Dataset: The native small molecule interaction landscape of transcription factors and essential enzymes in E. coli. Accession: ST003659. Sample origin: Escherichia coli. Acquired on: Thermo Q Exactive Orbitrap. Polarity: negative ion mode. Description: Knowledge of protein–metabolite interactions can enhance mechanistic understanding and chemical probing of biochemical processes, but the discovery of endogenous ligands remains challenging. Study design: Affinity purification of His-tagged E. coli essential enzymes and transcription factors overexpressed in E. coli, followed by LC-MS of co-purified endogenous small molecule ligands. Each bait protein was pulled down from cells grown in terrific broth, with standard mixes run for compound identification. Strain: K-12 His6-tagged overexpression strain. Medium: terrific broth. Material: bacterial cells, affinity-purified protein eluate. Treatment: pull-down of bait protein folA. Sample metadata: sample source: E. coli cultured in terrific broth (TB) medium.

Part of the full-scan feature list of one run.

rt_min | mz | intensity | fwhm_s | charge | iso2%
0.57 | 138.889 | 9.2e3 | 13 | - | -
0.60 | 179.107 | 1.5e4 | 23 | - | -
0.60 | 282.947 | 1.3e4 | 15 | - | -
0.60 | 132.065 | 1.1e4 | 26 | - | -
0.60 | 297.959 | 1.1e4 | 15 | - | -
0.60 | 129.029 | 1.1e4 | 27 | - | -
0.60 | 373.818 | 1.0e4 | 9 | - | -
0.62 | 194.833 | 1.6e4 | 13 | - | -
0.62 | 216.032 | 1.3e4 | 15 | - | -
0.62 | 151.951 | 9.6e3 | 8 | - | -
0.62 | 255.087 | 9.6e3 | 13 | - | -
0.64 | 197.987 | 1.2e4 | 18 | - | -
0.64 | 237.113 | 9.4e3 | 13 | - | -
0.68 | 290.893 | 1.3e4 | 33 | - | -
0.68 | 208.934 | 1.3e4 | 21 | - | -
0.70 | 196.082 | 1.2e4 | 9 | - | -
0.70 | 135.080 | 1.2e4 | 15 | - | -
0.70 | 214.152 | 1.0e4 | 15 | - | -
0.72 | 145.040 | 1.2e4 | 32 | - | -
0.72 | 281.139 | 1.2e4 | 28 | - | -
0.72 | 163.024 | 1.1e4 | 21 | - | -
0.72 | 168.102 | 1.0e4 | 19 | - | -
0.75 | 161.912 | 5.6e4 | 42 | - | -
0.75 | 146.992 | 1.4e4 | 15 | - | -
0.75 | 193.050 | 1.1e4 | 15 | - | -
0.77 | 216.853 | 1.1e5 | 44 | - | -
0.77 | 286.002 | 1.6e4 | 22 | - | -
0.77 | 141.029 | 1.3e4 | 32 | - | -
0.77 | 145.013 | 1.2e4 | 21 | - | -
0.77 | 157.013 | 1.1e4 | 6 | - | -
0.77 | 164.034 | 1.0e4 | 12 | - | -
0.77 | 236.173 | 8.3e3 | 13 | - | -
0.81 | 177.928 | 1.1e4 | 9 | - | -
0.85 | 281.877 | 1.2e5 | 5 | - | -
0.85 | 321.870 | 7.3e4 | 4 | - | -
0.85 | 412.823 | 4.5e4 | 4 | - | -
0.85 | 178.933 | 3.8e4 | 4 | - | -
0.93 | 239.032 | 1.8e5 | 5 | - | -
0.93 | 275.090 | 1.7e5 | 5 | - | -
0.93 | 279.108 | 1.7e5 | 6 | - | -
